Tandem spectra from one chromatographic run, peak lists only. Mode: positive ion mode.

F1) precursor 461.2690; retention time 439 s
[80.9473 ... 5%; 135.0807 ... 5%; 149.1320 ... 7%; 165.0916 ... 5%; 214.1762 ... 3%; 397.2416 ... 60%; 398.2482 ... 13%; 399.2721 ... 5%; 415.2513 ... 53%; 416.2601 ... 18%; 433.2617 ... 100%; 434.2660 ... 23%; 435.2619 ... 4%; 451.2713 ... 72%; 452.2764 ... 36%; 453.2828 ... 9%; 454.2830 ... 3%]

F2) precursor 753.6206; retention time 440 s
[135.1172 ... 4%; 149.1324 ... 7%; 151.1475 ... 3%; 163.1488 ... 5%; 169.1228 ... 5%; 177.1633 ... 5%; 181.1220 ... 4%; 191.1805 ... 4%; 195.1379 ... 7%; 203.1808 ... 2%; 205.1582 ... 2%; 209.1541 ... 4%; 217.1939 ... 2%; 223.1691 ... 5%; 231.2105 ... 3%; 235.1698 ... 3%; 237.1859 ... 4%; 245.2254 ... 4%; 249.1846 ... 6%; 263.2035 ... 4%; 277.2160 ... 3%; 323.2739 ... 10%; 324.2750 ... 3%; 341.2839 ... 15%; 342.2870 ... 5%; 359.2942 ... 100%; 360.2987 ... 25%; 361.2999 ... 3%]

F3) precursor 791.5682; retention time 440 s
[149.1326 ... 1%; 249.1843 ... 1%; 341.2829 ... 2%; 359.2964 ... 7%; 360.2911 ... 1%; 397.2442 ... 2%; 415.2511 ... 34%; 416.2559 ... 4%; 417.2448 ... 1%; 421.2676 ... 3%; 432.8641 ... 1%; 433.2110 ... 1%; 433.2604 ... 45%; 434.0238 ... 1%; 434.2626 ... 13%; 435.2356 ... 1%; 435.2709 ... 3%; 451.2714 ... 100%; 452.2768 ... 24%; 453.2759 ... 6%; 469.2839 ... 3%; 475.2789 ... 1%; 585.9065 ... 1%; 621.4206 ... 1%; 755.5343 ... 2%; 756.5286 ... 2%; 773.5343 ... 4%]

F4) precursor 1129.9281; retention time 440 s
[169.1235 ... 2%; 223.1663 ... 1%; 249.1884 ... 1%; 323.2707 ... 2%; 341.2845 ... 7%; 342.2865 ... 2%; 359.2940 ... 100%; 360.2975 ... 28%; 361.3011 ... 5%; 699.5781 ... 1%; 700.5711 ... 1%; 717.5825 ... 2%; 718.5912 ... 1%; 735.5913 ... 6%; 736.5960 ... 3%; 737.6085 ... 1%; 753.6001 ... 10%; 754.6039 ... 5%; 755.6130 ... 1%]

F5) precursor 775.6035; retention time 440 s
[163.1487 ... 1%; 308.1480 ... 1%; 341.2791 ... 1%; 359.2939 ... 15%; 360.3004 ... 4%; 397.2457 ... 1%; 399.2874 ... 100%; 400.2477 ... 1%; 400.2928 ... 26%; 401.2914 ... 6%; 415.2458 ... 4%; 417.3026 ... 1%; 418.3006 ... 1%; 433.2630 ... 2%; 451.2661 ... 2%; 452.2830 ... 1%; 487.1428 ... 1%; 755.5285 ... 8%; 756.5297 ... 3%; 757.5447 ... 2%; 773.5319 ... 4%]

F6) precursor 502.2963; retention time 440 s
[124.0419 ... 1%; 262.1171 ... 1%; 298.1381 ... 1%; 319.2525 ... 1%; 397.2394 ... 28%; 398.2430 ... 5%; 415.2525 ... 58%; 416.2550 ... 8%; 417.2577 ... 1%; 433.1692 ... 1%; 433.2627 ... 64%; 434.2677 ... 21%; 435.2678 ... 3%; 437.2491 ... 1%; 451.2725 ... 100%; 452.2759 ... 32%; 453.2779 ... 5%; 455.2583 ... 2%; 469.2793 ... 3%; 479.2706 ... 1%]

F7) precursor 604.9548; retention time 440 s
[83.0850 ... 8%; 123.1155 ... 9%; 149.1324 ... 16%; 163.1432 ... 7%; 181.1254 ... 8%; 195.1044 ... 4%; 195.1388 ... 7%; 217.1957 ... 4%; 250.1832 ... 6%; 275.2025 ... 5%; 277.2146 ... 6%; 331.0576 ... 5%; 341.2827 ... 11%; 357.2756 ... 15%; 359.2932 ... 100%; 360.3011 ... 23%; 397.2406 ... 5%; 415.2516 ... 6%; 416.2604 ... 5%; 433.2625 ... 15%; 451.2757 ... 6%; 557.4124 ... 9%]

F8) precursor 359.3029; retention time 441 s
[67.0560 ... 9%; 79.0537 ... 13%; 81.0694 ... 35%; 83.0839 ... 10%; 85.0647 ... 10%; 93.0699 ... 40%; 95.0856 ... 65%; 105.0702 ... 21%; 107.0853 ... 69%; 109.1010 ... 47%; 119.0867 ... 23%; 121.1014 ... 68%; 123.1157 ... 17%; 133.1010 ... 30%; 135.1170 ... 100%; 145.0996 ... 16%; 147.1169 ... 29%; 149.0987 ... 12%; 149.1327 ... 69%; 150.1357 ... 12%; 161.1301 ... 15%; 163.1484 ... 19%; 173.1330 ... 10%; 175.1479 ... 11%; 177.1279 ... 13%; 177.1643 ... 14%; 189.1639 ... 18%; 195.1370 ... 12%]

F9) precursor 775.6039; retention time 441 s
[359.2959 ... 12%; 360.2943 ... 3%; 380.1931 ... 3%; 397.2309 ... 4%; 399.2882 ... 100%; 400.2920 ... 22%; 417.3053 ... 4%; 433.2627 ... 3%; 755.5184 ... 3%; 756.5327 ... 4%; 773.5317 ... 3%]

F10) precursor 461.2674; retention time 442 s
[82.9440 ... 12%; 95.0853 ... 6%; 122.1056 ... 5%; 166.0946 ... 5%; 205.1243 ... 6%; 231.1736 ... 6%; 397.2407 ... 53%; 398.2482 ... 15%; 415.2541 ... 79%; 416.2548 ... 18%; 433.2594 ... 89%; 434.2652 ... 29%; 437.2601 ... 6%; 451.2722 ... 100%; 452.2762 ... 29%; 453.2849 ... 7%; 459.3355 ... 5%]

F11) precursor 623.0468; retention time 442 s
[269.9409 ... 5%; 289.9424 ... 5%; 291.9379 ... 5%; 331.9556 ... 7%; 351.9572 ... 5%; 373.9675 ... 4%; 393.9696 ... 19%; 413.9746 ... 14%; 415.9702 ... 13%; 455.9869 ... 12%; 457.9815 ... 7%; 475.9924 ... 18%; 477.9908 ... 34%; 478.9887 ... 7%; 540.0056 ... 100%; 541.0085 ... 10%; 558.0149 ... 31%; 559.0186 ... 6%]

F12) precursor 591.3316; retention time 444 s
[124.0779 ... 3%; 131.0875 ... 4%; 180.1007 ... 34%; 181.1069 ... 2%; 273.1607 ... 3%; 278.0518 ... 5%; 278.0750 ... 5%; 279.0619 ... 4%; 280.0678 ... 10%; 281.0775 ... 3%; 294.0833 ... 3%; 299.1390 ... 13%; 301.1547 ... 100%; 302.1580 ... 17%; 303.1721 ... 21%; 304.1726 ... 7%; 422.1615 ... 5%; 423.1690 ... 6%; 424.1635 ... 44%; 425.1667 ... 14%; 426.1727 ... 2%; 442.1715 ... 5%; 466.2337 ... 9%; 467.2400 ... 3%; 495.8444 ... 2%; 570.1959 ... 4%]

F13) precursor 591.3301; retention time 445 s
[124.0759 ... 4%; 131.0870 ... 4%; 180.1028 ... 30%; 181.1045 ... 7%; 262.9221 ... 2%; 278.0670 ... 8%; 280.0701 ... 4%; 281.0899 ... 3%; 294.0888 ... 2%; 299.1372 ... 6%; 301.1544 ... 100%; 302.1610 ... 19%; 303.1682 ... 15%; 304.1746 ... 8%; 343.1668 ... 2%; 344.1685 ... 3%; 368.1812 ... 2%; 422.1656 ... 6%; 423.1687 ... 5%; 424.1642 ... 47%; 425.1702 ... 17%; 426.1632 ... 2%; 442.1744 ... 7%; 443.1812 ... 4%; 466.2391 ... 6%; 467.2348 ... 3%; 570.1947 ... 2%]

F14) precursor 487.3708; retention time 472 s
[358.9254 ... 100%]

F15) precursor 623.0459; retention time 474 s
[125.9905 ... 6%; 269.9378 ... 5%; 289.9422 ... 7%; 331.9549 ... 7%; 351.9590 ... 7%; 393.9695 ... 14%; 413.9754 ... 14%; 415.9741 ... 16%; 455.9870 ... 21%; 457.9797 ... 6%; 475.9939 ... 19%; 477.9905 ... 40%; 540.0055 ... 100%; 541.0162 ... 12%; 558.0151 ... 29%]

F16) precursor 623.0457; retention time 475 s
[289.9437 ... 4%; 331.9533 ... 12%; 333.9513 ... 6%; 351.9582 ... 7%; 353.9561 ... 6%; 373.9645 ... 4%; 393.9713 ... 21%; 413.9761 ... 8%; 415.9733 ... 13%; 455.9895 ... 14%; 457.9806 ... 6%; 475.9956 ... 17%; 477.9905 ... 31%; 478.9774 ... 4%; 540.0063 ... 100%; 541.0072 ... 10%; 558.0181 ... 30%]

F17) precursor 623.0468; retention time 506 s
[269.9402 ... 4%; 287.9507 ... 4%; 289.9422 ... 7%; 331.9521 ... 8%; 373.9603 ... 4%; 393.9691 ... 16%; 413.9768 ... 8%; 415.9729 ... 12%; 416.9623 ... 4%; 455.9866 ... 15%; 457.9793 ... 5%; 475.9946 ... 18%; 477.9890 ... 28%; 478.9810 ... 7%; 540.0066 ... 100%; 541.0071 ... 12%; 558.0145 ... 25%]

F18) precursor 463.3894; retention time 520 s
[95.0865 ... 5%; 97.1010 ... 7%; 139.0739 ... 6%; 149.0989 ... 4%; 165.0921 ... 100%; 166.0927 ... 9%; 175.1124 ... 11%; 177.0881 ... 8%; 190.0984 ... 6%; 191.1046 ... 15%; 199.1099 ... 5%; 203.1050 ... 9%; 203.1439 ... 7%; 205.1243 ... 15%; 225.0442 ... 6%; 231.1378 ... 7%; 297.2184 ... 5%; 350.1412 ... 4%; 409.3456 ... 6%; 427.3554 ... 11%; 428.3520 ... 5%]

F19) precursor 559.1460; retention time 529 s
[184.8893 ... 100%; 284.8297 ... 100%]

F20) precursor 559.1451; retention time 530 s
[195.0980 ... 58%; 223.0613 ... 100%; 242.8439 ... 48%; 277.2339 ... 51%; 285.0227 ... 67%; 357.0613 ... 98%; 392.1080 ... 49%]

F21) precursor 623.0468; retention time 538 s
[269.9353 ... 7%; 289.9425 ... 5%; 309.9494 ... 6%; 331.9548 ... 8%; 351.9583 ... 5%; 353.9554 ... 5%; 393.9702 ... 20%; 413.9761 ... 18%; 415.9756 ... 6%; 455.9864 ... 18%; 457.9870 ... 6%; 475.9933 ... 18%; 477.9870 ... 31%; 478.9798 ... 5%; 540.0056 ... 100%; 541.0068 ... 14%; 558.0169 ... 42%]

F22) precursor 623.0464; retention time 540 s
[125.9912 ... 5%; 290.9309 ... 7%; 331.9536 ... 10%; 333.9500 ... 5%; 353.9525 ... 5%; 393.9675 ... 19%; 413.9774 ... 15%; 415.9724 ... 12%; 455.9874 ... 20%; 475.9945 ... 17%; 477.9883 ... 35%; 540.0062 ... 100%; 541.0077 ... 14%; 558.0184 ... 37%; 559.0216 ... 8%; 602.0248 ... 6%]

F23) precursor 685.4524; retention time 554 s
[80.9477 ... 100%; 124.9414 ... 69%]

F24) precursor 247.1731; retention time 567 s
[74.9380 ... 4%; 76.9352 ... 4%; 83.0604 ... 10%; 107.0618 ... 4%; 124.0872 ... 100%; 125.0876 ... 8%; 135.9707 ... 4%; 148.0867 ... 19%; 194.8664 ... 5%]

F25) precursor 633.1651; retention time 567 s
[184.8900 ... 100%; 223.0596 ... 67%; 553.0239 ... 64%]

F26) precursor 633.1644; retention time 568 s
[184.8868 ... 83%; 223.0635 ... 90%; 224.0640 ... 36%; 225.0618 ... 64%; 226.0424 ... 44%; 284.8133 ... 34%; 287.0057 ... 32%; 299.0539 ... 44%; 301.0608 ... 51%; 328.7442 ... 30%; 343.0213 ... 28%; 355.0679 ... 100%; 356.0716 ... 73%; 357.0641 ... 45%; 361.0208 ... 47%; 373.0986 ... 36%]

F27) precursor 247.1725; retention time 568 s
[76.9324 ... 6%; 83.0614 ... 7%; 107.0618 ... 17%; 124.0873 ... 100%; 137.9781 ... 5%; 148.0863 ... 31%]

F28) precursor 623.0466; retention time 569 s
[289.9398 ... 5%; 290.9261 ... 5%; 309.9510 ... 4%; 331.9523 ... 5%; 351.9572 ... 4%; 353.9534 ... 6%; 393.9707 ... 20%; 413.9767 ... 12%; 415.9711 ... 14%; 455.9853 ... 13%; 457.9794 ... 5%; 475.9939 ... 16%; 477.9884 ... 33%; 478.9865 ... 4%; 540.0054 ... 100%; 541.0081 ... 14%; 558.0161 ... 35%; 559.0173 ... 4%]

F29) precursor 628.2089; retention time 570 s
[73.0474 ... 11%; 80.9471 ... 11%; 121.1080 ... 8%; 167.0587 ... 9%; 207.0311 ... 10%; 223.0641 ... 51%; 224.0674 ... 9%; 225.0466 ... 38%; 227.0220 ... 11%; 239.0950 ... 13%; 281.0496 ... 12%; 284.8134 ... 8%; 285.0097 ... 23%; 286.0088 ... 16%; 297.0827 ... 17%; 298.0807 ... 10%; 299.0611 ... 42%; 300.0628 ... 15%; 303.0162 ... 9%; 341.0131 ... 14%; 346.6866 ... 9%; 355.0691 ... 100%; 356.0736 ... 33%; 357.0724 ... 27%; 360.0178 ... 9%; 371.1024 ... 27%; 373.0751 ... 9%; 625.0229 ... 14%]

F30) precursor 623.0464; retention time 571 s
[125.9912 ... 5%; 184.8895 ... 5%; 274.9328 ... 6%; 290.9304 ... 5%; 331.9555 ... 8%; 351.9612 ... 9%; 353.9535 ... 5%; 393.9693 ... 17%; 411.9780 ... 5%; 413.9759 ... 11%; 415.9733 ... 13%; 455.9873 ... 17%; 457.9833 ... 7%; 475.9969 ... 14%; 477.9892 ... 30%; 478.9824 ... 5%; 540.0057 ... 100%; 541.0070 ... 12%; 558.0181 ... 34%]

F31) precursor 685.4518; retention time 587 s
[323.1459 ... 89%; 352.8108 ... 100%]

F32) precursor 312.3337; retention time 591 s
[57.0709 ... 24%; 74.0615 ... 32%; 81.0705 ... 22%; 83.0857 ... 29%; 88.0749 ... 100%; 95.0848 ... 26%; 97.1004 ... 40%; 102.0910 ... 68%; 149.1332 ... 20%; 186.1843 ... 25%]

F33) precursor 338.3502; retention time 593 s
[67.0553 ... 19%; 69.0705 ... 87%; 71.0852 ... 17%; 79.0544 ... 33%; 81.0700 ... 51%; 83.0859 ... 100%; 85.1011 ... 17%; 86.0600 ... 32%; 93.0701 ... 58%; 95.0858 ... 70%; 97.0650 ... 61%; 97.1015 ... 77%; 100.0762 ... 48%; 107.0862 ... 58%; 109.1014 ... 42%; 111.0804 ... 44%; 111.1171 ... 22%; 114.0908 ... 26%; 121.1014 ... 46%; 123.1166 ... 15%; 125.0952 ... 27%; 128.1066 ... 22%; 135.1167 ... 52%; 139.1114 ... 17%; 142.1224 ... 16%; 149.1324 ... 32%; 163.1468 ... 21%; 296.3303 ... 18%]

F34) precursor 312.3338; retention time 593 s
[69.0691 ... 70%; 72.0456 ... 52%; 74.0609 ... 80%; 83.0841 ... 49%; 88.0763 ... 87%; 94.0698 ... 29%; 96.0897 ... 38%; 102.0925 ... 100%; 107.0859 ... 38%; 111.0809 ... 29%; 116.1063 ... 92%; 135.1199 ... 40%; 149.1309 ... 29%; 214.2180 ... 30%; 228.2260 ... 42%; 270.2834 ... 32%]

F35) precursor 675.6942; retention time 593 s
[80.9490 ... 2%; 83.0856 ... 3%; 95.0859 ... 4%; 97.0634 ... 2%; 97.1025 ... 6%; 100.0750 ... 3%; 109.1031 ... 4%; 111.1174 ... 3%; 114.0910 ... 3%; 121.1010 ... 3%; 123.1150 ... 3%; 125.1332 ... 3%; 128.1057 ... 4%; 142.1244 ... 5%; 153.1267 ... 2%; 156.1389 ... 3%; 163.1490 ... 3%; 170.1519 ... 5%; 177.1611 ... 4%; 198.1891 ... 3%; 212.1993 ... 2%; 240.2329 ... 2%; 268.2580 ... 3%; 303.3041 ... 12%; 321.3156 ... 26%; 322.3183 ... 4%; 338.3417 ... 100%; 339.3452 ... 25%]

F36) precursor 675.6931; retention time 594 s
[83.0859 ... 4%; 95.0860 ... 5%; 97.1013 ... 6%; 109.1015 ... 3%; 111.0805 ... 3%; 111.1175 ... 7%; 114.0917 ... 3%; 121.1010 ... 4%; 123.1166 ... 4%; 125.0964 ... 3%; 125.1322 ... 3%; 128.1077 ... 5%; 135.1170 ... 6%; 142.1235 ... 3%; 149.1315 ... 3%; 156.1392 ... 3%; 170.1542 ... 3%; 177.1645 ... 3%; 226.2175 ... 4%; 240.2332 ... 3%; 282.2790 ... 3%; 303.3055 ... 18%; 304.3087 ... 4%; 321.3152 ... 25%; 322.3193 ... 8%; 338.3420 ... 100%; 339.3449 ... 27%; 340.3515 ... 4%]

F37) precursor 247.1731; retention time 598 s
[66.0340 ... 6%; 67.0435 ... 3%; 76.9343 ... 2%; 83.0608 ... 11%; 107.0599 ... 5%; 107.0861 ... 3%; 108.0648 ... 5%; 124.0872 ... 100%; 125.0891 ... 6%; 148.0858 ... 18%; 165.1098 ... 3%]

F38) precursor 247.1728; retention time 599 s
[66.0309 ... 6%; 83.0575 ... 7%; 107.0605 ... 15%; 124.0870 ... 100%; 125.0917 ... 10%; 148.0867 ... 17%; 165.1143 ... 9%; 206.1417 ... 3%]

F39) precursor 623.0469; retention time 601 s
[125.9916 ... 7%; 331.9533 ... 5%; 351.9616 ... 5%; 353.9549 ... 5%; 373.9697 ... 6%; 393.9672 ... 18%; 413.9797 ... 11%; 415.9772 ... 8%; 455.9885 ... 20%; 457.9793 ... 5%; 475.9920 ... 17%; 477.9882 ... 32%; 540.0058 ... 100%; 541.0077 ... 14%; 558.0149 ... 29%; 559.0137 ... 5%]

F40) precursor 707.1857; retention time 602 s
[80.9482 ... 29%; 223.0637 ... 50%; 225.0565 ... 36%; 227.0440 ... 23%; 283.0518 ... 38%; 297.0858 ... 27%; 299.0826 ... 25%; 301.0607 ... 25%; 344.7690 ... 29%; 355.0713 ... 84%; 356.0793 ... 33%; 357.0718 ... 100%; 358.0659 ... 38%; 359.0279 ... 32%; 361.0271 ... 55%; 371.1046 ... 38%; 373.0996 ... 22%; 418.6991 ... 22%; 430.0948 ... 31%; 659.4581 ... 25%]

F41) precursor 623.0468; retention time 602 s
[125.9922 ... 5%; 331.9506 ... 9%; 349.9625 ... 4%; 351.9608 ... 5%; 393.9695 ... 25%; 395.9657 ... 4%; 413.9792 ... 12%; 415.9718 ... 15%; 455.9924 ... 18%; 457.9858 ... 6%; 475.9970 ... 16%; 477.9893 ... 29%; 478.9822 ... 6%; 540.0058 ... 100%; 541.0112 ... 14%; 558.0160 ... 34%]

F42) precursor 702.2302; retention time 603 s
[149.0450 ... 14%; 223.0638 ... 20%; 225.0470 ... 14%; 226.0390 ... 5%; 267.0009 ... 9%; 281.0507 ... 15%; 285.0125 ... 6%; 297.0788 ... 9%; 299.0644 ... 29%; 300.0652 ... 10%; 341.0172 ... 5%; 355.0690 ... 100%; 356.0695 ... 29%; 357.0659 ... 27%; 359.0304 ... 26%; 360.0299 ... 9%; 371.1002 ... 28%; 372.1069 ... 12%; 407.7798 ... 5%; 429.0875 ... 24%; 430.0886 ... 15%; 445.1193 ... 5%]

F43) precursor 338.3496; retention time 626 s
[67.0536 ... 15%; 69.0697 ... 90%; 71.0842 ... 21%; 79.0546 ... 21%; 81.0705 ... 52%; 83.0861 ... 100%; 85.1005 ... 15%; 86.0600 ... 33%; 86.0968 ... 21%; 91.0557 ... 12%; 93.0702 ... 50%; 95.0862 ... 44%; 97.0653 ... 43%; 97.1006 ... 76%; 100.0753 ... 26%; 107.0852 ... 49%; 109.1013 ... 30%; 111.0802 ... 27%; 111.1162 ... 12%; 114.0915 ... 18%; 121.1022 ... 44%; 123.1175 ... 11%; 125.0954 ... 16%; 128.1059 ... 22%; 128.1435 ... 11%; 135.1160 ... 37%; 149.1325 ... 14%; 296.3279 ... 14%]

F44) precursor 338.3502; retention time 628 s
[57.0706 ... 13%; 69.0698 ... 79%; 71.0861 ... 19%; 79.0551 ... 48%; 81.0700 ... 39%; 83.0862 ... 82%; 86.0609 ... 16%; 88.0762 ... 13%; 91.0544 ... 15%; 93.0700 ... 93%; 95.0857 ... 69%; 97.0652 ... 61%; 97.1011 ... 100%; 100.0760 ... 30%; 107.0867 ... 56%; 109.1021 ... 25%; 111.0804 ... 35%; 111.1176 ... 27%; 114.0898 ... 20%; 121.1016 ... 48%; 123.1163 ... 25%; 135.1171 ... 34%; 139.1116 ... 23%; 142.1211 ... 14%; 149.1334 ... 21%; 153.1282 ... 13%; 156.1396 ... 12%; 296.3339 ... 12%]

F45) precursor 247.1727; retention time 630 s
[66.0336 ... 7%; 76.9339 ... 4%; 83.0601 ... 4%; 107.0603 ... 14%; 124.0872 ... 100%; 125.0885 ... 6%; 135.9764 ... 3%; 148.0876 ... 17%; 165.1164 ... 6%]

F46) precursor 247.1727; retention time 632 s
[76.9342 ... 10%; 83.0597 ... 6%; 92.9474 ... 5%; 107.0596 ... 7%; 124.0868 ... 100%; 125.0882 ... 12%; 145.9639 ... 4%; 148.0859 ... 17%; 232.8685 ... 6%]

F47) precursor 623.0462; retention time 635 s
[269.9347 ... 4%; 309.9523 ... 5%; 329.9594 ... 5%; 331.9547 ... 12%; 351.9594 ... 8%; 353.9507 ... 8%; 373.9706 ... 4%; 393.9709 ... 16%; 395.9656 ... 7%; 413.9824 ... 9%; 415.9717 ... 13%; 455.9863 ... 23%; 457.9812 ... 8%; 475.9921 ... 15%; 477.9887 ... 37%; 478.9832 ... 6%; 540.0059 ... 100%; 541.0080 ... 13%; 558.0148 ... 28%]

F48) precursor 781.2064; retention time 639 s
[80.9473 ... 43%; 281.0475 ... 36%; 285.0215 ... 38%; 297.0802 ... 33%; 299.0613 ... 61%; 301.0618 ... 33%; 355.0677 ... 100%; 356.0653 ... 63%; 357.0639 ... 96%; 359.0575 ... 34%; 361.0320 ... 44%; 371.0989 ... 52%; 372.1052 ... 78%; 373.0959 ... 33%; 430.0980 ... 35%; 486.9837 ... 35%; 504.1079 ... 32%; 519.2489 ... 33%; 779.5936 ... 32%]

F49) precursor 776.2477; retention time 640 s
[167.0508 ... 16%; 216.9235 ... 11%; 223.0650 ... 43%; 224.0615 ... 18%; 225.0439 ... 12%; 239.0942 ... 13%; 281.0506 ... 18%; 285.0132 ... 14%; 297.0838 ... 10%; 299.0611 ... 39%; 300.0630 ... 14%; 341.0166 ... 19%; 355.0693 ... 100%; 356.0689 ... 53%; 357.0612 ... 15%; 358.0732 ... 8%; 359.0281 ... 22%; 360.0298 ... 9%; 371.1026 ... 48%; 372.0984 ... 21%; 373.0947 ... 17%; 417.0418 ... 8%; 429.0889 ... 37%; 430.0850 ... 17%; 431.0823 ... 14%; 445.1193 ... 17%; 446.1201 ... 13%; 503.1049 ... 11%]

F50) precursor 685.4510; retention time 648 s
[189.0525 ... 67%; 216.9238 ... 83%; 263.1294 ... 66%; 330.8403 ... 100%; 381.2451 ... 65%]

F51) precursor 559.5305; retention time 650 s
[80.9486 ... 54%; 90.9777 ... 78%; 107.9668 ... 100%; 158.9609 ... 71%; 216.9265 ... 67%; 284.8166 ... 54%; 326.8889 ... 55%; 330.8526 ... 56%; 487.2705 ... 59%]

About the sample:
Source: Homo sapiens
MS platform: maXis
Study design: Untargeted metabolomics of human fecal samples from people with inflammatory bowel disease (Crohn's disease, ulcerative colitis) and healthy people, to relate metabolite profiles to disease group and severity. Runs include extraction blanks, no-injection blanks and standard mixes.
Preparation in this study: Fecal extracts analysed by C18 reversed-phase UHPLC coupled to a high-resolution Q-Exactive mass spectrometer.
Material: feces
Clinical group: ulcerative colitis
Title: IBD Severity Part 2 Human Samples
